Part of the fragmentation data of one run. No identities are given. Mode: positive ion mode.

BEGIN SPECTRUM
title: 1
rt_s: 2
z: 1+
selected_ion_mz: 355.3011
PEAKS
156.0211; 5,
155.0531; 100,
137.0611; 11,
127.1351; 63,
109.0991; 9
END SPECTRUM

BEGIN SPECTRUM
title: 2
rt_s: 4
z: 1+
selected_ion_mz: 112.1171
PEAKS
85.0731; 100,
83.0931; 10,
71.0051; 16,
68.9530; 2,
57.9580; 7
END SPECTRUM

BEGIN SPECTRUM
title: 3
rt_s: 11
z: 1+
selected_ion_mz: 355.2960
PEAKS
313.7440; 1,
229.2331; 2,
156.1590; 7,
155.1411; 100,
138.1350; 1,
137.1040; 12,
128.0880; 7,
127.1061; 75
END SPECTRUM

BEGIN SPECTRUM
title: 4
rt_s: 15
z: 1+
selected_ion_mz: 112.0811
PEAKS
85.0421; 100,
83.0421; 11,
71.0041; 18,
69.0170; 2,
57.9760; 6
END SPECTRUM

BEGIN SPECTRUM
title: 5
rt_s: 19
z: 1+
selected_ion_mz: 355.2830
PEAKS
229.2060; 1,
156.0861; 14,
155.0641; 100,
137.1371; 11,
128.1580; 5,
127.0951; 84,
109.1111; 6
END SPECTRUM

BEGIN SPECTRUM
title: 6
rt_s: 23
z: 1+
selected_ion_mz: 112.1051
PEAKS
85.0201; 100,
83.1021; 11,
71.0281; 18,
69.0350; 2,
57.9520; 5
END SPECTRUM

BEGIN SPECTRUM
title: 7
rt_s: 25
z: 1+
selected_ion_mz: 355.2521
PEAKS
337.9450; 1,
329.4010; 1,
229.0340; 1,
173.1440; 1,
156.0470; 6,
155.1131; 100,
128.0910; 6,
127.0801; 80,
109.0961; 13
END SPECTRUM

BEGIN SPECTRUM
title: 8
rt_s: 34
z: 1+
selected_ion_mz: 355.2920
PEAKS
229.1290; 2,
156.1101; 10,
155.1201; 100,
128.0871; 6,
127.1351; 82,
109.1091; 12
END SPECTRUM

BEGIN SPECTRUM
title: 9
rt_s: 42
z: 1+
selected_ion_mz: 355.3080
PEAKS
202.1681; 1,
198.9700; 2,
156.1080; 11,
155.1480; 100,
138.1570; 1,
137.1640; 8,
128.0950; 5,
127.1131; 74,
95.0870; 2
END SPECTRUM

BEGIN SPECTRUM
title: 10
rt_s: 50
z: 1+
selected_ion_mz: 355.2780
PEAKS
313.9090; 1,
230.1041; 1,
156.1160; 9,
155.0981; 100,
128.1351; 5,
127.1501; 75,
109.0671; 9
END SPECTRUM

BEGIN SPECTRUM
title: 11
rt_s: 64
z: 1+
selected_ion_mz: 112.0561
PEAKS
85.0741; 100,
83.0151; 11,
70.9201; 19,
69.0141; 2,
58.0010; 8
END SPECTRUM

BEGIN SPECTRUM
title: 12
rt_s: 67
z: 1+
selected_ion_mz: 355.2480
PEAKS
173.1300; 2,
155.9121; 14,
155.0921; 100,
137.1361; 9,
128.1200; 5,
127.0851; 96,
109.1331; 11
END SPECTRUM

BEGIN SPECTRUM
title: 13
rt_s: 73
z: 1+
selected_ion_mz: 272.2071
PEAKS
256.1220; 3,
255.1571; 10,
254.1961; 17,
244.0921; 1,
243.0430; 2,
238.1371; 2,
237.0600; 1,
236.1600; 4,
225.1170; 3,
224.1491; 5,
208.0681; 2,
204.2041; 3,
203.1731; 33,
202.1871; 2,
201.1521; 4,
198.1101; 4,
186.1280; 5,
185.1191; 100,
184.1251; 4,
183.1760; 2,
155.1511; 4,
142.1231; 2,
129.1340; 1,
128.1541; 2,
112.0850; 1,
110.0760; 1,
84.0671; 3
END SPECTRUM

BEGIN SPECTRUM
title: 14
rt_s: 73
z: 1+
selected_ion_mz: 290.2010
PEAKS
282.0201; 2,
281.1851; 3,
274.2161; 5,
273.1541; 53,
272.2050; 100,
271.2531; 10,
261.9680; 2,
261.0331; 36,
258.0271; 2,
255.2440; 2,
254.2141; 10,
253.2011; 2,
247.1140; 13,
246.1761; 7,
236.1601; 3,
224.1221; 13,
221.1321; 15,
219.0821; 5,
218.0791; 2,
216.1071; 11,
204.1601; 3,
203.1111; 15,
201.1721; 2,
200.1700; 4,
198.1291; 2,
191.0761; 4,
185.0981; 3,
183.1591; 2,
182.1340; 2,
170.2080; 2,
146.1590; 2,
141.9041; 2,
129.0900; 4,
127.0650; 3,
100.0931; 2,
98.1340; 2
END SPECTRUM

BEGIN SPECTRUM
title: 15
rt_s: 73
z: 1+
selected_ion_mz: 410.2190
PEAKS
400.8711; 3,
400.0221; 2,
394.1620; 14,
393.2330; 57,
392.1960; 100,
391.2191; 28,
386.3581; 2,
383.2711; 2,
376.1501; 5,
375.2480; 13,
374.1611; 39,
373.1521; 6,
369.2310; 4,
368.2521; 42,
367.2381; 3,
366.0651; 2,
363.2791; 3,
357.2231; 4,
356.1820; 5,
352.2961; 3,
351.2870; 4,
345.1781; 4,
344.1441; 28,
343.3011; 2,
337.1550; 4,
333.1931; 3,
321.2001; 3,
287.2430; 3,
283.1140; 2,
266.1511; 12,
263.1530; 3,
254.0750; 2,
248.1751; 9,
247.0780; 3,
230.1911; 3,
208.0820; 2
END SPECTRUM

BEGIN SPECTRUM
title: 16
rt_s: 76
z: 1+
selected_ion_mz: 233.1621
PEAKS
217.0421; 3,
216.1180; 47,
215.1190; 100,
205.1471; 1,
198.1611; 27,
189.9441; 1,
188.9901; 6,
167.0851; 7,
154.0500; 2,
150.1531; 1,
143.1651; 7,
126.0981; 2,
113.1210; 1,
89.1081; 5,
72.0481; 7,
70.0461; 2
END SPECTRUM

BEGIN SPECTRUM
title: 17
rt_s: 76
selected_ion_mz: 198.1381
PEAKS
189.0540; 1,
180.9780; 2,
180.1640; 14,
169.9260; 2,
169.0450; 2,
168.1041; 20,
167.0921; 2,
155.0651; 8,
154.1521; 80,
152.1101; 10,
151.1411; 3,
150.0430; 9,
140.0150; 2,
138.0850; 7,
137.0541; 2,
136.1271; 8,
134.0811; 5,
129.0481; 3,
127.1161; 3,
124.1051; 11,
118.0981; 2,
111.0600; 16,
110.0701; 100,
109.0901; 1,
108.1400; 4,
98.9820; 2,
97.0880; 2,
95.0460; 1,
82.9870; 4,
81.9521; 4,
81.0020; 3,
72.9641; 1,
72.0071; 1,
70.9860; 3,
69.9641; 25,
67.9230; 2
END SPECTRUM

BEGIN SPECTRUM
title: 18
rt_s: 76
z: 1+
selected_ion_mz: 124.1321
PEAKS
108.0971; 2,
107.0751; 30,
97.0561; 7,
96.1231; 6,
81.9660; 3,
81.1091; 100,
68.9480; 13,
55.9321; 5
END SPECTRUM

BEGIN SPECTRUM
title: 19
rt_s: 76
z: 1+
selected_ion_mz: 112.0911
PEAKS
85.0661; 100,
83.0781; 7,
70.9941; 17,
68.9860; 2,
58.0341; 11
END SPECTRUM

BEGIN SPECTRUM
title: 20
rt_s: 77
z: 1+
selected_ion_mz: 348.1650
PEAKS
339.3851; 5,
338.2661; 2,
331.0641; 10,
330.1590; 81,
329.2241; 6,
325.9061; 1,
324.7090; 2,
324.0660; 3,
313.0121; 6,
312.1371; 100,
311.1490; 5,
306.9641; 1,
304.1270; 4,
302.9661; 1,
295.0531; 1,
294.1760; 12,
283.0141; 5,
282.1190; 97,
281.2541; 3,
276.9951; 1,
273.2031; 1,
255.1731; 3,
237.0560; 1,
204.1441; 14,
185.1421; 3
END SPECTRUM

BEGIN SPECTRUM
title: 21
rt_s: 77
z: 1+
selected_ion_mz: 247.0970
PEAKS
237.7621; 2,
232.2061; 1,
231.1791; 30,
230.0851; 19,
229.1250; 100,
224.9481; 2,
219.9701; 3,
218.9450; 7,
218.0890; 1,
217.2061; 1,
214.0521; 1,
212.8381; 2,
212.1160; 16,
211.1401; 3,
203.8591; 3,
202.9590; 16,
201.9191; 3,
201.0411; 1,
194.1111; 3,
190.1000; 2,
181.9240; 1,
181.1211; 36,
175.9871; 1,
172.8861; 2,
168.0901; 22,
165.1350; 1,
164.1431; 3,
163.0971; 2,
157.1671; 2,
151.0920; 2,
110.0570; 1,
95.0641; 2,
86.0670; 9,
84.0581; 9
END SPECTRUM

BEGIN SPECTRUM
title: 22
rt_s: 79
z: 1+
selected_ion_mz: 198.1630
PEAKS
181.8740; 3,
181.0831; 100,
180.0941; 12,
179.0670; 11,
176.1030; 7,
171.0291; 11,
170.0071; 9,
169.0600; 24,
168.0000; 8,
155.0751; 26,
154.1541; 62,
152.1051; 14,
151.0011; 5,
143.9430; 3,
143.0130; 6,
140.1111; 8,
139.0511; 6,
138.0791; 23,
137.1150; 3,
129.1630; 66,
128.0260; 15,
127.1210; 19,
126.0080; 47,
125.0810; 5,
124.1241; 28,
115.0320; 5,
113.9471; 4,
112.0990; 19,
111.0370; 9,
110.0071; 48,
100.0521; 15,
99.0620; 5,
96.0860; 4,
85.0171; 3,
72.1040; 7,
69.9660; 18
END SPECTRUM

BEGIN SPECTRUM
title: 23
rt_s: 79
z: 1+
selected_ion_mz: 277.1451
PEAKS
261.1441; 3,
260.1211; 19,
259.1211; 100,
258.2310; 2,
250.0770; 7,
249.1610; 48,
242.1461; 5,
241.0610; 7,
236.0471; 5,
235.1220; 39,
234.1331; 75,
233.1471; 10,
232.0940; 11,
231.1961; 4,
219.0590; 2,
218.0800; 5,
217.0300; 4,
216.1681; 5,
211.0570; 13,
207.1721; 2,
205.0131; 1,
193.0941; 4,
191.1631; 1,
187.1191; 2,
164.0831; 2,
155.0760; 2,
146.1021; 2,
140.9581; 2,
140.0761; 27,
133.0880; 3,
123.0300; 4,
116.1270; 4,
115.1250; 2,
112.0040; 2,
110.9851; 1,
110.0971; 8
END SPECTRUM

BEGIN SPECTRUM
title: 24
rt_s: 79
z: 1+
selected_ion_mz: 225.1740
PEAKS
208.1651; 9,
207.1681; 58,
189.1490; 2,
178.9681; 2,
178.0391; 15,
177.1071; 100,
165.0661; 4,
164.0831; 34,
162.1091; 4,
161.1060; 4,
154.1211; 2,
149.0651; 2,
148.0281; 9,
136.0761; 4,
135.0771; 1,
120.0300; 2
END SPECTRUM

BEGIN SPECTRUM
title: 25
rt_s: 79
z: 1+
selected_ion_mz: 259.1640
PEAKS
243.0920; 4,
242.1181; 27,
241.1261; 46,
232.1830; 7,
231.2200; 1,
229.1261; 3,
224.0741; 12,
223.0841; 64,
217.0900; 6,
216.1720; 2,
214.0051; 9,
213.1530; 45,
212.1501; 5,
211.1241; 100,
205.0301; 2,
199.1350; 3,
198.1281; 5,
195.0250; 6,
193.0480; 6,
179.0870; 3,
178.1101; 5,
168.1721; 4,
165.1531; 5,
146.0600; 7,
144.0031; 5,
128.0730; 6,
116.0550; 9,
115.1241; 36,
114.0570; 10,
112.9320; 1,
110.1270; 1,
98.9780; 2,
98.0531; 2,
96.0651; 2,
84.0931; 1,
81.0300; 1
END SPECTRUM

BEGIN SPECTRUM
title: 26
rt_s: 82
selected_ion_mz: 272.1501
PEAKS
255.0990; 14,
254.1271; 100,
253.0610; 6,
244.0121; 8,
239.9170; 3,
237.1801; 13,
236.1401; 21,
229.0810; 4,
228.1211; 15,
226.9770; 4,
226.1570; 4,
225.2501; 7,
224.0861; 34,
214.2130; 3,
213.2390; 3,
212.2411; 24,
206.1471; 5,
203.9591; 7,
199.9880; 3,
198.1401; 34,
194.2421; 12,
186.0380; 10,
182.1561; 9,
180.0571; 5,
172.0790; 4,
168.1201; 7,
164.9850; 3,
161.9720; 11,
159.9451; 5,
150.0700; 5,
137.9001; 3,
134.0710; 4,
128.9290; 4,
124.9230; 4,
112.0910; 5,
93.1001; 4
END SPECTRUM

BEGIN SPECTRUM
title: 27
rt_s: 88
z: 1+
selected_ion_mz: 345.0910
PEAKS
328.0190; 32,
327.0450; 100,
326.2040; 12,
315.9300; 27,
315.2000; 5,
308.9081; 17,
303.0650; 11,
301.9890; 6,
301.1811; 39,
299.0781; 12,
283.0770; 22,
279.1030; 16,
278.0661; 44,
273.1710; 17,
271.8951; 20,
271.1260; 63,
257.8860; 5,
255.8890; 29,
255.0071; 84,
253.7290; 14,
253.0050; 6,
241.9800; 18,
239.9880; 5,
235.2331; 6,
231.0510; 84,
216.2720; 6,
213.0050; 7,
201.1630; 8,
200.0921; 10,
195.1060; 10,
192.8931; 7,
184.0341; 6,
176.8820; 11,
170.0230; 6,
159.0481; 18,
158.1871; 22
END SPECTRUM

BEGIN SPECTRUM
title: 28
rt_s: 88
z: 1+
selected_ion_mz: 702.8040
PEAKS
634.8331; 31,
634.1421; 2,
567.8650; 4,
566.7971; 100,
565.2340; 2,
498.8730; 25,
497.4380; 1,
431.7701; 5,
430.8900; 85,
429.6911; 1,
362.9360; 14,
226.9511; 4
END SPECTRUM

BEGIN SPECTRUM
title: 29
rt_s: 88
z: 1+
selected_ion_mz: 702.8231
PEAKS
634.8010; 35,
634.0851; 2,
567.8600; 4,
566.8881; 96,
566.1561; 8,
564.6490; 1,
498.8990; 23,
498.1801; 1,
431.8460; 3,
430.8841; 100,
429.6741; 1,
363.8350; 1,
362.8961; 17,
294.9790; 1,
227.0011; 6
END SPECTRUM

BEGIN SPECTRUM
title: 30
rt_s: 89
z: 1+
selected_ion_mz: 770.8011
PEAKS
703.8210; 6,
702.8121; 64,
701.9971; 3,
636.3390; 2,
635.7321; 5,
634.7750; 100,
633.9691; 7,
632.7181; 1,
567.8300; 6,
566.8511; 60,
566.0251; 1,
564.7180; 1,
500.5430; 1,
499.8011; 5,
498.8470; 64,
498.2071; 5,
432.0131; 1,
430.8841; 37,
362.8491; 17,
226.9240; 4
END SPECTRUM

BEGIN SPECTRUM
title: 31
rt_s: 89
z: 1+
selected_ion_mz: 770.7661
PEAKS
704.6080; 1,
703.7921; 5,
702.7610; 77,
701.1520; 1,
700.3760; 1,
635.8481; 8,
634.8120; 100,
634.0580; 11,
632.9171; 1,
567.7661; 8,
566.8220; 66,
566.0771; 4,
499.8371; 5,
498.8980; 75,
498.0231; 6,
431.7791; 3,
430.8260; 46,
362.8931; 20,
362.2350; 2,
226.9750; 3
END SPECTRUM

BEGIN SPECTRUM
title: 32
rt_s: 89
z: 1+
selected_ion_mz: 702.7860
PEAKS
635.7640; 2,
634.7950; 34,
633.8251; 2,
567.9161; 3,
566.8530; 100,
566.2260; 2,
565.6180; 2,
498.8291; 21,
498.0070; 1,
431.9111; 3,
430.9061; 85,
430.2071; 4,
362.8990; 18,
294.8521; 2,
226.8861; 4
END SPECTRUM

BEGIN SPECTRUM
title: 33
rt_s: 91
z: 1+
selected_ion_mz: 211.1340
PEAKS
194.0851; 25,
192.2020; 2,
183.1081; 46,
182.0141; 1,
169.0941; 55,
168.0891; 100,
166.0440; 4,
165.1221; 33,
164.0931; 2,
152.0681; 6,
151.1380; 2,
149.9651; 2,
141.0440; 15,
140.1421; 25,
139.0761; 1,
138.1021; 19,
120.1080; 2,
113.1190; 2,
112.1300; 2,
98.1211; 3,
97.0200; 3,
86.0860; 4
END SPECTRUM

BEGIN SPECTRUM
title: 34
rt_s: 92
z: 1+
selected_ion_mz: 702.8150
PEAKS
634.7810; 42,
633.9620; 4,
568.0610; 4,
566.9020; 88,
566.2031; 8,
498.8300; 30,
497.9501; 1,
432.0351; 7,
430.9250; 100,
429.7750; 2,
362.9011; 14,
294.9180; 2,
227.0120; 3
END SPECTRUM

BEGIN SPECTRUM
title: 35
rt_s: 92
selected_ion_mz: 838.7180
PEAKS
820.2421; 1,
793.1531; 6,
791.9680; 3,
775.1700; 1,
770.7291; 39,
769.5861; 2,
768.1021; 2,
767.1620; 4,
766.1071; 5,
764.1611; 1,
754.1940; 2,
748.8450; 2,
748.1180; 2,
738.0750; 2,
732.9481; 2,
725.0820; 1,
703.8151; 9,
702.8201; 100,
701.9451; 17,
700.6201; 2,
699.2870; 2,
679.9800; 1,
675.9350; 1,
635.8510; 4,
634.7560; 39,
614.1600; 1,
590.1710; 1,
567.8420; 9,
566.8080; 58,
565.4901; 4,
564.6351; 1,
498.8890; 11,
496.8000; 2,
430.8351; 31,
420.1001; 1,
362.8721; 7
END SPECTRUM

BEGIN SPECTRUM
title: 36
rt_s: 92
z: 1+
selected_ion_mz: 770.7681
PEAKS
752.3490; 1,
724.9891; 3,
704.6280; 2,
702.8340; 56,
701.8550; 7,
689.8660; 2,
684.7390; 2,
635.8331; 7,
634.7921; 100,
633.6641; 3,
586.3460; 2,
567.7640; 6,
566.8420; 66,
499.8310; 3,
498.8610; 52,
497.8470; 3,
496.5731; 1,
430.7671; 27,
362.9531; 11,
294.8540; 3,
294.1860; 1,
226.9611; 3
END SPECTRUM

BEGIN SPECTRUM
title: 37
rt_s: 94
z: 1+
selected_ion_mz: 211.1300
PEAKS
194.0891; 1,
193.0651; 11,
192.1001; 44,
184.0681; 6,
183.0821; 79,
182.1181; 42,
169.0591; 3,
166.0451; 10,
165.0890; 100,
164.1201; 57,
148.1151; 2,
142.0280; 2,
141.0881; 38,
139.1850; 1,
125.1201; 3,
123.0781; 1,
120.1031; 6,
113.1351; 3,
98.0961; 10,
97.1021; 7,
86.0401; 9,
70.0011; 1,
68.0731; 2
END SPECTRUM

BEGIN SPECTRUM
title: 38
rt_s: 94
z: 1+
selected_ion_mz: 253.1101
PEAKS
237.0270; 1,
236.1041; 10,
235.1031; 6,
234.0871; 2,
226.1481; 7,
225.1591; 32,
224.2271; 2,
212.1191; 3,
211.1341; 44,
210.1351; 100,
209.0701; 1,
207.9951; 1,
193.1151; 5,
192.1070; 7,
182.1651; 2,
177.9990; 1,
140.0671; 4,
112.0791; 8
END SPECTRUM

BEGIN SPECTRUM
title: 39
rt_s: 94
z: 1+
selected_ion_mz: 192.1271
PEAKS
176.9551; 2,
175.0720; 11,
174.0950; 10,
164.9810; 19,
164.0621; 100,
163.0231; 3,
147.9791; 3,
147.0750; 13,
125.1001; 9,
98.0000; 1,
97.0531; 16,
70.0190; 1,
68.0370; 3
END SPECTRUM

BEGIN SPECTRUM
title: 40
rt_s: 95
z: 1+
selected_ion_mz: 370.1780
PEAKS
360.8801; 2,
353.0581; 6,
352.1381; 56,
351.1970; 5,
341.1141; 1,
340.1730; 1,
335.2080; 1,
334.1780; 51,
333.1951; 1,
326.1081; 2,
325.1001; 7,
322.1380; 7,
316.1971; 8,
304.8940; 5,
304.1400; 100,
296.1681; 4,
281.1030; 1,
280.2710; 2,
272.1461; 1,
258.0740; 1,
239.0660; 4,
226.1510; 14,
209.1931; 2,
207.9101; 1,
207.0570; 7,
185.0620; 1
END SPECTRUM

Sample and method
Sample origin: Trichophyton erinacei
Instrument: Orbitrap Fusion
Material: culture broth extract
Strain: IMI 101051
Medium: Sabouraud dextrose broth
Extract: HP-20 resin, acetone eluate
Project: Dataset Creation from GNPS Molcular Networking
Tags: Hedgehog, Trichophyton, Benzylpenicillin
Repository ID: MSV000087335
